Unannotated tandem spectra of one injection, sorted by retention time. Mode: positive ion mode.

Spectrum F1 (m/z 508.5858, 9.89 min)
155.102,8833
184.895,9501
188.107,9999
223.100,9501
329.181,9501
354.122,8498
363.211,9167
388.202,9003
403.343,9167
439.182,8498

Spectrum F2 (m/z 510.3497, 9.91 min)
256.319,668
270.270,642
301.222,826
472.697,708
492.559,799
508.143,629
508.369,773
508.577,9999
508.658,904
510.346,6777

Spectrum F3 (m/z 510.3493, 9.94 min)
226.950,745
270.316,833
371.162,533
433.260,511
443.958,533
444.205,522
479.100,633
493.550,511
508.581,9999
510.347,3222

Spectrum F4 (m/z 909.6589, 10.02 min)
158.965,1031
226.951,4702
414.768,948
430.831,990
430.915,1938
566.898,1443
770.848,2020
819.673,1072
827.267,990
909.652,9999

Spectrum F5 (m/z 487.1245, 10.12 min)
116.052,1603
131.175,692
172.116,9999
173.117,1359
174.110,897
412.150,820
417.976,705
439.134,2127
440.138,1423
441.137,718

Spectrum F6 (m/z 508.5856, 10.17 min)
134.090,746
212.240,687
256.300,851
365.204,731
374.889,671
413.264,1089
426.152,716
506.399,761
506.567,1089
508.582,9999

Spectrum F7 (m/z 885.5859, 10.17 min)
410.471,520
413.267,3027
414.270,1185
494.566,3008
495.299,9999
495.566,1640
496.302,3632
496.578,406
497.307,573
885.573,626

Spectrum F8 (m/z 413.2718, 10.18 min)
109.101,361
189.012,330
203.868,248
253.925,239
271.835,235
301.139,1038
371.169,343
410.470,465
411.474,930
413.266,9999

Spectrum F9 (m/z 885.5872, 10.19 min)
410.472,448
413.265,3044
414.266,756
494.565,5668
495.298,9999
495.569,1731
496.303,3706
496.577,620
497.303,850
885.578,688

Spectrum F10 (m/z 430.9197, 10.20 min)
107.084,928
109.101,5156
127.112,1094
158.962,1484
203.048,1039
226.952,9999
227.955,909
356.386,853
394.383,890
429.310,1484

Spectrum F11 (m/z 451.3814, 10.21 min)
191.110,105
228.231,105
242.254,103
256.191,122
256.263,91
382.288,105
407.433,99
413.265,608
448.867,103
451.376,9999

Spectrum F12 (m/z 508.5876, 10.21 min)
126.129,1065
226.949,1237
242.923,825
288.920,825
294.217,773
306.897,807
471.005,807
506.561,962
506.618,825
508.580,9999

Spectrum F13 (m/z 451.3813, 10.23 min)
158.967,234
177.065,217
239.148,221
274.701,221
300.855,213
385.229,298
413.266,727
449.279,485
449.348,238
451.375,9999

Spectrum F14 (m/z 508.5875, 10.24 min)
254.274,7422
256.303,6936
270.332,8553
284.291,7258
302.175,6775
306.900,9999
356.822,7422
362.922,6775
371.161,9841
469.151,6936

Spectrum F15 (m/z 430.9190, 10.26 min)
109.105,1463
158.968,2081
184.888,1217
207.089,705
226.952,9999
227.946,829
281.253,987
289.177,776
411.387,1076
428.376,829

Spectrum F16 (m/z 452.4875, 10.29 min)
125.058,682
180.984,848
200.200,715
254.144,932
283.078,682
288.920,749
369.170,665
381.300,732
416.764,699
452.482,9999

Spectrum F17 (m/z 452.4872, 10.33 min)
177.110,426
256.267,1050
262.195,535
272.298,485
315.102,495
352.218,446
413.269,1387
419.768,654
450.498,1010
452.481,9999

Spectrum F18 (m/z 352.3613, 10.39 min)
149.134,586
199.963,878
256.261,499
311.134,673
314.192,1789
318.169,521
318.659,531
321.082,521
350.178,889
352.357,9999

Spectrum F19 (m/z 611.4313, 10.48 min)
135.001,1202
137.117,865
158.964,1451
226.950,1363
311.299,909
417.236,777
513.378,953
608.768,835
609.449,792
611.424,9999

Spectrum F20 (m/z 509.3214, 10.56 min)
271.318,709
306.896,940
308.881,1187
380.854,738
413.266,940
416.261,738
470.328,738
507.327,2792
507.561,1201
509.317,9999

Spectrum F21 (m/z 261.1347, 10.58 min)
162.971,6191
169.042,9999
178.990,6031
180.982,6507
181.140,9687
184.892,8095
188.981,6983
246.110,8415
259.113,5875
259.290,6351

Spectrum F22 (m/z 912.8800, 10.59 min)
158.970,614
211.899,614
226.955,1474
438.202,602
492.555,627
494.564,9999
495.570,4987
496.574,1769
909.642,627
910.644,663

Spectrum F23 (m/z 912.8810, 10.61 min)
226.950,1344
252.966,528
492.004,453
494.567,9999
494.813,462
495.566,3264
496.575,503
775.938,453
909.651,470
910.657,404

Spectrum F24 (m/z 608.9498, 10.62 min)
194.151,5292
200.956,4902
225.048,4804
226.950,8036
265.966,5195
345.192,4902
404.911,5000
405.941,5292
497.277,9999
606.629,5585

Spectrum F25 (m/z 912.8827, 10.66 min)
226.950,663
230.000,370
242.927,385
362.921,563
437.178,355
441.290,378
494.565,9999
495.569,4387
496.577,1233
829.599,478

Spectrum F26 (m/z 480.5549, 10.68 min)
235.138,227
242.287,250
261.204,193
270.316,329
276.925,204
345.913,219
440.225,231
441.297,2164
442.304,692
480.550,9999

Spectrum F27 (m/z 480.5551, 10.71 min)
158.966,305
235.132,598
243.287,281
248.922,262
312.058,366
315.283,281
441.299,3051
442.303,1276
443.301,269
480.549,9999

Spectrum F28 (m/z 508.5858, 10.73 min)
226.954,787
306.898,384
371.161,408
437.236,318
439.148,715
441.296,3093
442.304,679
442.868,390
506.560,462
508.581,9999

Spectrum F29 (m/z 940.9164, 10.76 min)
158.964,2284
226.951,3896
362.922,2284
429.375,1181
441.303,1456
522.597,9999
523.600,4665
524.607,1614
797.769,1240
851.778,1161

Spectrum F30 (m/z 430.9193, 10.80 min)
91.982,740
111.144,1048
158.962,3252
226.952,9999
227.954,847
228.957,678
294.943,893
312.296,724
388.770,709
429.234,785

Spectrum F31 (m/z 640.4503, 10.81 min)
162.099,4500
226.951,8002
311.298,5700
336.931,4899
371.182,5398
545.345,4798
606.854,5301
607.884,9999
636.693,4798
638.731,4798

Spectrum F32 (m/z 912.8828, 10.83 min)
222.989,333
226.953,1038
483.233,339
494.565,9999
495.569,4538
496.570,845
563.013,333
909.639,352
910.638,426
910.678,352

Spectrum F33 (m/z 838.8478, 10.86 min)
158.967,1483
206.886,1178
226.951,9999
294.939,1406
362.925,1463
430.912,2073
498.894,1844
566.894,4694
567.886,1597
702.858,4980

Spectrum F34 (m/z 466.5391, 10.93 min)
141.069,498
158.964,1107
226.951,1661
242.281,842
332.825,775
430.923,1119
463.782,532
464.474,532
464.516,2292
466.532,9999

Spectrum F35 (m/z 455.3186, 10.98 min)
164.997,197
184.893,261
320.865,419
385.179,254
414.262,215
423.781,200
452.517,2529
453.288,182
453.522,1445
455.313,9999

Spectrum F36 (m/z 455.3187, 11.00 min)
122.094,908
226.952,971
254.284,1050
320.866,1191
325.157,815
385.184,908
413.256,1097
452.297,940
452.516,9999
453.522,7711

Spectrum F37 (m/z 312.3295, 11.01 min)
108.952,819
168.143,763
187.145,763
245.109,819
310.310,2030
312.325,9999

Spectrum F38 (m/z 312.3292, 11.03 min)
127.970,525
158.963,571
175.955,559
178.081,833
189.052,616
243.948,514
254.253,628
310.138,514
310.307,742
312.326,9999

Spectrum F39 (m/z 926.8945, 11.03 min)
226.953,3298
318.876,610
320.880,633
362.926,927
494.566,9999
495.568,4953
496.572,1221
556.949,587
796.772,857
923.017,2688

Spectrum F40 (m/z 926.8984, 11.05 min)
158.964,447
226.952,2380
362.922,457
430.919,499
494.566,9999
495.566,2971
496.570,427
515.897,427
922.006,550
923.012,1341

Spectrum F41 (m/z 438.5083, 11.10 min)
146.981,77
158.966,91
185.889,71
227.949,76
301.172,100
306.888,73
322.897,73
371.168,154
395.754,71
438.505,9999

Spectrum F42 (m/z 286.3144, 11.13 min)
122.057,5241
201.034,3982
217.115,8056
233.910,3690
245.882,3592
251.197,3690
268.304,3592
282.737,3690
284.225,3786
284.298,9999

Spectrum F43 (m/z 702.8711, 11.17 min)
134.024,1257
158.965,4624
189.934,1055
226.951,9999
362.926,3935
363.927,1379
430.912,6533
498.901,1846
566.884,2292
699.479,1075

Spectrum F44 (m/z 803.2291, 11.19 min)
158.967,1836
226.952,9999
362.926,2397
430.916,3845
465.246,1296
498.903,3154
499.895,1382
524.827,1577
634.878,1965
803.224,1382

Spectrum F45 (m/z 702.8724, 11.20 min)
158.964,2942
226.951,7983
294.939,1194
362.929,3261
430.916,9999
498.901,1337
566.886,1034
669.973,1479
670.475,1461
702.864,1230

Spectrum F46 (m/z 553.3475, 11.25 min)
385.147,449
441.215,505
442.228,340
489.874,321
497.278,9999
498.282,4033
499.285,774
550.628,1280
551.350,501
551.632,1171

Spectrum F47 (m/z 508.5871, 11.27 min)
124.112,474
207.098,447
226.951,482
263.164,561
306.893,465
341.023,509
469.326,1272
470.325,438
506.547,903
508.581,9999

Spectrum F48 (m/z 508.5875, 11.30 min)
132.989,464
177.110,447
200.206,421
254.313,438
300.087,430
370.897,472
429.321,507
469.329,1787
506.559,911
508.581,9999

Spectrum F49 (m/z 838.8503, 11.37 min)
158.961,1412
226.952,9999
228.963,958
362.930,1428
363.931,924
430.912,3142
566.886,3427
634.881,2420
702.869,3664
838.845,1160

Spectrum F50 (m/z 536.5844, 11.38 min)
158.965,9459
226.947,9999
270.318,5976
284.289,7609
345.184,5976
389.434,5760
427.221,6196
519.564,7937
533.331,8262
534.570,8154

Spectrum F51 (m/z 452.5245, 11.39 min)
123.119,291
158.968,210
186.981,210
216.922,376
228.266,224
230.244,228
254.282,278
294.941,215
450.250,237
452.519,9999

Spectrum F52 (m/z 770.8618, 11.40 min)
133.088,1440
158.964,2776
226.951,9999
362.927,4238
430.911,2246
431.910,1334
498.899,6205
566.890,3623
634.871,2267
702.852,1229

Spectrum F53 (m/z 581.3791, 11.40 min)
185.886,1083
226.950,1712
282.317,1083
463.916,1004
536.558,1142
557.343,1004
578.638,1181
579.345,1181
579.582,1299
581.372,9999

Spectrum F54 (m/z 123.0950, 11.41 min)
91.099,3786
94.062,2598
98.967,2317
103.958,2429
105.869,2598
105.953,3559
106.066,2768
107.073,9999
108.083,2938
123.098,7624

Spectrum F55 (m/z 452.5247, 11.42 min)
314.820,227
371.169,459
379.042,232
385.174,420
385.223,294
393.713,227
413.272,464
450.517,401
450.749,232
452.518,9999

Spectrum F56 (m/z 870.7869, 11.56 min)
158.964,1631
226.951,9999
362.921,2264
430.908,1232
498.891,1033
566.889,2373
634.875,1141
770.847,1377
867.542,978
868.550,1141

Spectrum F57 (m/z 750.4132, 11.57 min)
158.973,865
175.132,774
226.953,2489
695.359,804
709.378,9999
710.385,4553
711.383,6796
712.384,1699
746.848,2883
747.845,3095

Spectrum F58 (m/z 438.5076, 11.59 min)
88.886,322
154.964,335
158.962,518
301.172,315
343.200,315
371.162,886
372.169,492
404.859,302
435.321,295
438.503,9999

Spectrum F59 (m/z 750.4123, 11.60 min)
158.966,648
226.953,1870
430.919,925
693.351,850
709.377,9999
710.381,4570
711.382,3559
712.380,3283
746.841,2125
747.852,1445

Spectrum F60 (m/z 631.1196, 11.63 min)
155.085,889
158.963,3791
226.951,9999
294.941,1241
348.252,906
362.922,6142
430.913,3037
498.897,1258
629.320,1006
629.403,872

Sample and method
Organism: Cyanobacteria
Mass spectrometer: maXis
Preparation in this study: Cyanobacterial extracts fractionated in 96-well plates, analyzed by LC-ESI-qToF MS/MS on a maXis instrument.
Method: LC-ESI-qToF MS/MS, maXis
Data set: Cyanobacteria
